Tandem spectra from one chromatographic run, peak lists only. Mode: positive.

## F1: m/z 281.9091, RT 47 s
263.906:100
281.910:71
269.912:28
203.910:22
192.985:19
262.932:18
232.944:17
252.971:16
227.875:15
165.021:15
267.943:10
205.896:10

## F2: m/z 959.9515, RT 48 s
834.646:100
710.189:95
582.775:87
765.667:87
704.691:84
815.769:75
689.113:68
468.884:62
958.000:49
910.748:40
817.588:19

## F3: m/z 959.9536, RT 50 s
601.880:100
414.305:75
817.581:65
636.743:63
808.629:62
704.719:59
776.626:58
712.692:55
840.663:50
912.612:44
408.389:43
690.185:42
415.061:31
797.128:24

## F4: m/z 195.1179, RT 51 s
176.980:100
89.060:54
167.048:39
176.929:33
158.975:31
149.966:26
177.112:17
133.087:16
186.836:7
162.932:7

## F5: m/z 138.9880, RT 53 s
120.976:100
138.991:91
102.970:80
84.962:32
121.012:18
104.126:5

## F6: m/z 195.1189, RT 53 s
195.122:100
133.087:60
89.058:57
176.980:49
158.972:33
179.086:23
152.104:20
153.957:20
177.971:20
87.041:19
158.945:14
177.106:14
151.090:13
176.052:11

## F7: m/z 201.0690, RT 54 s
182.982:100
196.988:36
176.978:34

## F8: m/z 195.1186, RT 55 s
176.979:100
195.120:41
156.964:18
178.999:15
133.078:14
89.061:12
136.075:12
174.985:5

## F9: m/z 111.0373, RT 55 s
78.001:100
97.030:98
99.008:95
91.028:94
87.003:79

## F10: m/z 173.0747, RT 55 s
173.078:100
109.064:14
143.001:12
142.984:9
136.940:9
156.071:5
143.184:3

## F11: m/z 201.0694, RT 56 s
201.072:100
158.984:13
176.984:8
183.135:7
182.985:7
182.955:4

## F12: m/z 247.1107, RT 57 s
247.111:100
176.992:12
165.090:9
227.915:9
200.992:6

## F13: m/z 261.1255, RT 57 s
261.128:100
243.131:16
211.958:7
246.211:7
224.911:5
235.099:4
140.865:1

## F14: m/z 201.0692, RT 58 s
201.069:100
184.969:20
182.986:13
177.979:12
147.966:10
176.997:10

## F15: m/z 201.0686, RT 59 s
201.072:100
166.966:15
176.984:12
182.980:11
99.950:11
141.959:10
155.972:10
174.985:9
184.983:6
115.976:3

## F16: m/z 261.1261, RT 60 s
261.128:100
170.048:14
204.005:9
229.916:9
259.112:9
228.910:8
223.032:6

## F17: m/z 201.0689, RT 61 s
201.071:100
159.972:28
184.974:15
182.975:13
183.110:7
176.972:7
97.087:1

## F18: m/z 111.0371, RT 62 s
88.020:100
100.030:83
78.920:77
108.015:68
97.091:64
97.022:37
76.952:15

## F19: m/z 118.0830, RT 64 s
118.086:100
101.033:21

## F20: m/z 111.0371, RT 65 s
88.025:100
91.027:38
100.032:28
99.011:27

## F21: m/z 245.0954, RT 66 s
209.923:100
201.120:72
121.098:41

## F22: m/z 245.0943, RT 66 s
99.989:100
229.217:70
194.052:22

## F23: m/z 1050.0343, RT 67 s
129.052:100
130.055:16
130.159:15
945.576:14
648.661:7
1023.969:6
1005.967:4
583.772:3
769.881:3

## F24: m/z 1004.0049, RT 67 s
943.981:100
944.982:78
691.732:32
764.695:30
944.896:28
223.891:25
871.708:23
929.672:23
790.012:22
400.192:20
890.594:12
886.594:11
926.039:9
922.007:9

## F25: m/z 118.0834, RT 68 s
118.087:100
101.019:18

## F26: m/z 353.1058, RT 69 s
307.106:100
308.112:26
263.079:26
353.107:14
325.103:13
289.098:12
316.871:11
335.239:11
231.006:10
220.053:5
264.129:3
351.210:3

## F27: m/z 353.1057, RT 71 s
307.107:100
263.081:37
219.052:25
308.108:16
187.028:13
333.891:12
286.903:10
111.118:10
317.265:10
353.109:8
275.090:8
237.061:7
323.019:7
306.859:7

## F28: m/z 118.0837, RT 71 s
118.086:100
118.123:28

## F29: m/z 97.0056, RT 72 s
97.007:100
78.995:16

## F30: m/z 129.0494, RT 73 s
129.051:100
110.007:22
92.941:22

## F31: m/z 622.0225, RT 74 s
622.031:100
398.861:15
555.270:15
268.943:15
548.391:14
267.940:13
440.828:13
616.741:13
502.680:11
548.521:11
413.972:10
477.998:10
446.862:9
428.844:9

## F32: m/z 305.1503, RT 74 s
286.934:100
285.273:64
292.923:60
303.279:54
169.013:52
279.105:52
114.070:48
275.985:17

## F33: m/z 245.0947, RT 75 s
245.098:100
235.187:26
229.007:24
212.917:21
169.097:17
188.973:16
163.098:8
216.970:4

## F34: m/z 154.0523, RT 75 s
132.045:100
141.056:83
142.989:56
106.962:51
125.021:51
129.979:17

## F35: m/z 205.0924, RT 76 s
188.067:100
189.071:15
170.060:13
159.090:8
118.064:5
181.020:4
183.947:4
83.021:4
188.971:3
146.057:3
145.078:3
118.044:2

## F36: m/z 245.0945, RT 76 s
245.098:100
185.058:23
149.987:21
149.028:17
175.021:16
226.974:15
146.980:14
222.992:13
186.168:6
91.967:4

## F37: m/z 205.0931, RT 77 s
188.071:100
146.060:25
205.096:21
189.077:11
159.094:11
188.040:8
170.056:7
179.126:6
159.967:5
115.073:5
118.062:5
165.058:5
188.963:5
181.013:5

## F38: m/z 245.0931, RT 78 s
189.973:100
229.112:81
137.016:77
229.017:66
181.088:52

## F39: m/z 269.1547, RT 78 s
234.949:100
93.076:78
252.958:61
254.933:58
151.090:54
198.931:47
216.936:47
211.061:46
216.923:46
251.180:44
253.142:15
220.069:12
213.207:7

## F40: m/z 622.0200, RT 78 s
622.026:100
434.837:28
517.790:23
525.776:23
540.010:21
571.842:20
558.762:19
167.936:19
539.894:16
234.980:15
353.954:14
528.435:13
520.787:12
558.011:11

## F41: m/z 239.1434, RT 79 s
206.920:100
230.929:92
210.036:68
133.082:59
216.972:48
204.940:45

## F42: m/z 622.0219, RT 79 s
622.028:100
540.018:15
382.857:11
346.836:11
327.955:10
413.980:10
331.212:8
342.857:8
287.944:8
490.808:8
311.956:7
290.932:7
245.980:6
227.963:3

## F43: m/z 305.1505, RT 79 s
199.161:100
209.059:98
173.165:86
260.910:83
249.022:25
249.314:20

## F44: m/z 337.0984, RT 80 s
296.872:100
118.084:94
294.925:84
335.251:76
309.867:54
302.865:21

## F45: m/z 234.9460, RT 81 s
207.054:100
223.120:75
182.942:71
159.007:63
216.941:62
193.000:44
191.057:40

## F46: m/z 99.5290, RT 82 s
88.025:100
91.026:41

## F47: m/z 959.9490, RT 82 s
959.963:100
796.666:23
588.818:20
707.418:16
803.167:15
665.072:15
353.935:14
872.089:13
957.985:11
773.182:11
958.048:9
856.240:8
506.667:8
759.684:8

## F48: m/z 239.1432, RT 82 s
223.116:100
172.961:81
178.114:77
219.079:62
177.109:44
134.086:25

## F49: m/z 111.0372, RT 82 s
88.022:100
97.028:48
100.030:39
74.975:30
79.015:21

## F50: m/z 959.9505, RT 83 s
871.658:100
503.286:97
832.602:97
850.151:91
299.044:89
958.002:70
768.660:68
830.617:54
950.167:54
846.787:24
518.706:23

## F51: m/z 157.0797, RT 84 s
157.083:100
133.981:12
124.969:6
143.981:6
97.959:4
142.984:2

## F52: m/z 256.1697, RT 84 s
239.147:100
177.109:14
240.146:12
178.114:10
146.032:10
135.116:9
133.085:8
236.949:7
239.184:6
236.969:6
83.041:5
217.926:5
238.989:4
237.029:1

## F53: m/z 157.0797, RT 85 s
157.081:100
133.978:10
138.989:9
142.986:6
124.976:5

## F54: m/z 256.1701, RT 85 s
239.148:100
240.151:17
236.946:12
133.091:9
90.060:8
227.011:7
181.004:7
89.083:6
89.054:6
241.152:6
228.994:5
234.954:5
123.116:5
134.097:5

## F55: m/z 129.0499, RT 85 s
129.050:100
97.487:14

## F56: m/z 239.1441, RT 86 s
133.084:100
89.059:41
177.111:20
151.095:18
134.091:14
152.102:14
195.124:14
222.143:12
223.121:11
198.953:11
216.971:9
205.190:8
178.203:7

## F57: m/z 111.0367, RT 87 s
97.028:100
96.008:67
88.008:66
88.023:30
108.952:12
87.002:10
87.071:10

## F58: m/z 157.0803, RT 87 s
157.083:100
124.968:21
133.973:15
84.960:13
144.966:10

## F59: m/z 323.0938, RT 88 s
277.096:100
295.115:12
278.053:11
266.888:11
181.047:11
277.136:11
189.041:10
278.096:10
233.064:8
251.086:7
244.862:7
301.168:7
248.936:6
279.114:5

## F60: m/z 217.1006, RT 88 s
217.104:100
213.917:3

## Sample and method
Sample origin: Homo sapiens
Instrument: maXis
Material: facial skin swab
Method: C18 reverse phase, ESI positive, maXis
Clinical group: healthy
Extract: ethanol-water 1:1
Data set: Shiseido skin samples
